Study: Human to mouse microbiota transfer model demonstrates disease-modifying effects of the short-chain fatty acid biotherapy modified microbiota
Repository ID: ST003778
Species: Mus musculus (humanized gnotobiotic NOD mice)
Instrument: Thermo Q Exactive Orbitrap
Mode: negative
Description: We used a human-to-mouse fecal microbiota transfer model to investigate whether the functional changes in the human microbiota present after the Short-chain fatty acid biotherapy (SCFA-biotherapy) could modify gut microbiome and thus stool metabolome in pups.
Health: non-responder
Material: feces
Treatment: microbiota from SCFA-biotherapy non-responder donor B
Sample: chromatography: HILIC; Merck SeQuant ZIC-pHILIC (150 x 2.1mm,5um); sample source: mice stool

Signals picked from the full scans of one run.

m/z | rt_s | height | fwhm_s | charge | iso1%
431.2515 | 298 | 2.2e6 | 6 | - | -
317.1968 | 298 | 2.2e6 | 6 | - | -
554.2830 | 298 | 1.9e6 | 7 | - | -
364.1875 | 298 | 1.8e6 | 9 | - | -
455.7305 | 298 | 1.8e6 | 4 | - | -
401.2174 | 298 | 1.7e6 | 6 | - | -
356.1828 | 298 | 1.7e6 | 17 | - | -
325.1406 | 298 | 1.6e6 | 9 | - | -
318.1506 | 298 | 1.6e6 | 8 | - | -
403.2330 | 298 | 1.5e6 | 5 | - | -
410.2890 | 298 | 1.5e6 | 9 | - | -
339.1800 | 298 | 1.4e6 | 10 | - | -
403.2010 | 298 | 1.4e6 | 8 | - | -
408.1485 | 298 | 1.4e6 | 5 | - | -
266.1272 | 298 | 1.3e6 | 5 | - | -
281.1395 | 298 | 1.2e6 | 4 | - | -
363.1536 | 298 | 1.2e6 | 7 | - | -
299.1865 | 298 | 1.2e6 | 5 | - | -
533.2613 | 298 | 1.2e6 | 6 | - | -
289.1657 | 298 | 1.2e6 | 9 | - | -
329.1974 | 298 | 1.1e6 | 8 | - | -
169.0868 | 298 | 1.1e6 | 5 | - | -
505.7441 | 298 | 1.1e6 | 5 | - | -
251.1216 | 298 | 1.1e6 | 5 | - | -
405.1585 | 298 | 1.1e6 | 10 | - | -
319.2125 | 298 | 1.1e6 | 8 | - | -
393.2643 | 298 | 1.1e6 | 7 | - | -
254.1122 | 298 | 1.0e6 | 14 | - | -
401.2403 | 298 | 1.0e6 | 8 | - | -
333.1470 | 298 | 9.3e5 | 23 | - | -
295.1137 | 298 | 9.3e5 | 16 | - | -
231.5877 | 298 | 9.1e5 | 5 | - | -
702.3674 | 298 | 8.7e5 | 5 | - | -
399.2013 | 298 | 8.5e5 | 7 | - | -
193.0703 | 298 | 8.5e5 | 6 | - | -
204.5928 | 298 | 8.5e5 | 10 | - | -
227.1030 | 298 | 8.4e5 | 12 | - | -
170.0946 | 298 | 8.1e5 | 6 | - | -
355.1758 | 298 | 8.1e5 | 8 | - | -
297.1710 | 298 | 8.0e5 | 9 | - | -
379.2117 | 298 | 8.0e5 | 17 | - | -
442.1947 | 298 | 7.8e5 | 9 | - | -
154.0620 | 298 | 7.7e5 | 7 | - | -
287.1623 | 298 | 7.6e5 | 10 | - | -
421.2091 | 298 | 7.5e5 | 13 | - | -
185.1182 | 298 | 6.9e5 | 11 | - | -
727.3760 | 298 | 6.8e5 | 5 | - | -
360.1778 | 298 | 6.8e5 | 17 | - | -
253.1200 | 298 | 6.8e5 | 10 | - | -
256.1394 | 298 | 6.8e5 | 5 | - | -
202.0755 | 298 | 6.4e5 | 14 | - | -
351.2174 | 298 | 6.3e5 | 9 | - | -
301.2012 | 299 | 2.6e6 | 6 | - | -
503.2505 | 299 | 2.4e6 | 6 | - | -
319.0742 | 299 | 2.1e6 | 10 | - | -
232.1139 | 299 | 2.1e6 | 5 | - | -
357.1912 | 299 | 1.8e6 | 7 | - | -
448.2363 | 299 | 1.7e6 | 8 | - | -
272.0929 | 299 | 1.5e6 | 36 | - | -
450.2245 | 299 | 1.5e6 | 8 | - | -
569.3325 | 299 | 1.4e6 | 5 | - | -
332.1643 | 299 | 1.4e6 | 7 | - | -
261.1706 | 299 | 1.3e6 | 4 | - | -
465.2361 | 299 | 1.3e6 | 6 | - | -
353.1722 | 299 | 1.3e6 | 10 | - | -
247.5986 | 299 | 1.2e6 | 5 | - | -
219.5877 | 299 | 1.2e6 | 7 | - | -
327.1023 | 299 | 1.2e6 | 12 | - | -
224.6087 | 299 | 1.1e6 | 5 | - | -
315.1813 | 299 | 1.1e6 | 7 | - | -
367.1509 | 299 | 1.1e6 | 10 | - | -
379.2491 | 299 | 1.0e6 | 10 | - | -
245.1391 | 299 | 1.0e6 | 6 | - | -
276.6386 | 299 | 9.6e5 | 5 | - | -
421.1605 | 299 | 8.9e5 | 25 | - | -
489.2370 | 299 | 8.8e5 | 24 | - | -
392.1816 | 299 | 8.8e5 | 20 | - | -
192.0627 | 299 | 8.8e5 | 8 | - | -
327.1563 | 299 | 7.9e5 | 8 | - | -
227.0924 | 299 | 7.2e5 | 25 | - | -
335.1614 | 299 | 6.9e5 | 9 | - | -
199.0704 | 299 | 6.9e5 | 6 | - | -
833.8752 | 299 | 6.6e5 | 5 | - | -
440.1496 | 299 | 6.2e5 | 17 | - | -
316.1876 | 300 | 2.5e6 | 15 | - | -
334.1767 | 300 | 1.2e6 | 8 | - | -
299.1493 | 300 | 1.0e6 | 42 | - | -
451.2226 | 300 | 9.9e5 | 7 | - | -
350.1718 | 300 | 9.2e5 | 5 | - | -
349.2013 | 300 | 8.7e5 | 37 | - | -
277.1220 | 300 | 7.6e5 | 49 | - | -
399.1660 | 300 | 7.6e5 | 5 | - | -
284.1131 | 300 | 7.0e5 | 28 | - | -
435.1768 | 300 | 7.0e5 | 17 | - | -
318.0667 | 300 | 7.0e5 | 10 | - | -
246.1116 | 300 | 6.0e5 | 5 | - | -
180.1079 | 300 | 5.6e5 | 11 | - | -
185.1058 | 301 | 1.6e6 | 9 | - | -
477.1982 | 301 | 7.1e5 | 15 | - | -
373.1869 | 301 | 7.0e5 | 7 | - | -
371.2178 | 301 | 2.1e6 | 11 | - | -
279.2649 | 301 | 5.9e5 | 5 | - | -
221.1212 | 301 | 4.4e5 | 4 | - | -
369.2639 | 301 | 3.9e5 | 6 | - | -
297.1461 | 302 | 1.2e6 | 34 | - | -
305.1069 | 302 | 4.1e5 | 23 | - | -
619.4210 | 303 | 9.2e5 | 20 | - | -
621.2642 | 303 | 4.5e5 | 25 | - | -
116.0714 | 303 | 3.7e5 | 6 | - | -
426.1598 | 304 | 7.0e5 | 19 | - | -
429.2346 | 304 | 4.6e5 | 16 | - | -
335.1251 | 305 | 5.9e5 | 32 | - | -
394.1697 | 306 | 7.5e5 | 17 | - | -
257.2393 | 306 | 4.9e5 | 7 | - | -
457.3334 | 306 | 4.8e5 | 25 | - | -
431.0982 | 306 | 3.5e5 | 7 | - | -
263.0583 | 307 | 6.8e5 | 23 | - | -
129.0920 | 307 | 4.3e5 | 16 | - | -
243.0885 | 307 | 3.9e5 | 6 | - | -
226.1080 | 307 | 3.4e5 | 5 | - | -
241.1445 | 307 | 3.3e5 | 5 | - | -
583.2921 | 307 | 3.1e5 | 7 | - | -
429.2007 | 308 | 4.8e5 | 29 | - | -
649.2697 | 308 | 4.2e5 | 7 | - | -
209.0454 | 309 | 6.3e5 | 66 | - | -
480.3068 | 309 | 5.7e5 | 13 | - | -
436.2826 | 309 | 5.0e5 | 13 | - | -
228.2049 | 309 | 4.4e5 | 8 | - | -
620.4239 | 309 | 4.0e5 | 15 | - | -
241.1084 | 309 | 3.9e5 | 9 | - | -
500.3093 | 309 | 3.8e5 | 8 | - | -
279.0515 | 310 | 4.4e5 | 17 | - | -
179.0999 | 310 | 3.2e5 | 8 | - | -
278.1032 | 311 | 9.7e5 | 41 | - | -
556.3246 | 311 | 9.1e5 | 17 | - | -
515.1222 | 311 | 7.7e5 | 19 | - | -
377.2905 | 311 | 5.0e5 | 19 | - | -
329.6569 | 311 | 4.9e5 | 16 | - | -
455.3195 | 311 | 4.7e5 | 10 | - | -
365.1350 | 311 | 1.1e6 | 35 | - | -
372.2145 | 311 | 8.0e5 | 17 | - | -
244.6153 | 311 | 5.4e5 | 9 | - | -
277.0717 | 311 | 5.3e5 | 28 | - | -
235.1702 | 311 | 4.2e5 | 13 | - | -
237.0773 | 311 | 4.2e5 | 43 | - | -
298.1417 | 311 | 4.2e5 | 10 | - | -
379.1508 | 311 | 4.1e5 | 6 | - | -
291.0870 | 311 | 3.7e5 | 10 | - | -
169.0981 | 311 | 3.0e5 | 8 | - | -
304.1337 | 312 | 1.4e6 | 36 | - | -
358.1982 | 312 | 1.0e6 | 15 | - | -
178.5955 | 312 | 8.6e5 | 15 | - | -
297.0409 | 312 | 8.1e5 | 23 | - | -
549.2362 | 312 | 6.7e5 | 31 | - | -
309.0978 | 312 | 6.1e5 | 30 | - | -
343.1969 | 312 | 5.6e5 | 15 | - | -
274.1294 | 312 | 5.1e5 | 23 | - | -
352.1039 | 312 | 4.5e5 | 39 | - | -
199.1339 | 312 | 4.3e5 | 7 | - | -
443.3526 | 312 | 4.3e5 | 17 | - | -
271.1305 | 312 | 3.6e5 | 6 | - | -
486.2558 | 312 | 3.6e5 | 13 | - | -
215.1294 | 312 | 3.6e5 | 40 | - | -
87.0085 | 312 | 3.4e5 | 7 | - | -
350.0052 | 312 | 3.4e5 | 13 | - | -
324.6340 | 312 | 3.2e5 | 11 | - | -
375.1557 | 312 | 3.0e5 | 7 | - | -
347.0771 | 313 | 9.3e5 | 16 | - | -
318.0983 | 313 | 5.7e5 | 29 | - | -
351.1566 | 313 | 4.8e5 | 15 | - | -
292.0828 | 313 | 4.1e5 | 45 | - | -
320.0775 | 313 | 3.8e5 | 11 | - | -
329.1358 | 313 | 3.5e5 | 23 | - | -
266.1032 | 313 | 3.3e5 | 10 | - | -
269.1149 | 313 | 3.3e5 | 17 | - | -
222.0770 | 313 | 3.3e5 | 14 | - | -
229.1190 | 314 | 8.9e5 | 8 | - | -
200.0927 | 314 | 8.5e5 | 36 | - | -
304.0684 | 314 | 7.1e5 | 23 | - | -
272.1612 | 314 | 6.9e5 | 41 | - | -
291.0536 | 314 | 6.8e5 | 15 | - | -
175.0975 | 314 | 5.9e5 | 27 | - | -
609.1446 | 314 | 5.1e5 | 45 | - | -
290.1032 | 314 | 4.7e5 | 29 | - | -
201.0767 | 314 | 4.7e5 | 33 | - | -
214.0720 | 314 | 4.6e5 | 45 | - | -
199.0975 | 314 | 4.1e5 | 25 | - | -
136.0767 | 314 | 3.1e5 | 45 | - | -
459.3757 | 314 | 2.6e5 | 15 | - | -
115.0763 | 315 | 1.8e6 | 35 | - | -
639.1557 | 315 | 1.3e6 | 25 | - | -
287.0562 | 315 | 8.1e5 | 23 | - | -
255.0515 | 315 | 5.7e5 | 25 | - | -
350.1241 | 315 | 5.5e5 | 36 | - | -
280.1186 | 315 | 4.6e5 | 49 | - | -
321.0975 | 315 | 4.4e5 | 27 | - | -
362.1243 | 315 | 4.3e5 | 36 | - | -
202.1082 | 315 | 3.8e5 | 5 | - | -
448.1617 | 315 | 3.6e5 | 21 | - | -
343.1532 | 315 | 3.5e5 | 8 | - | -
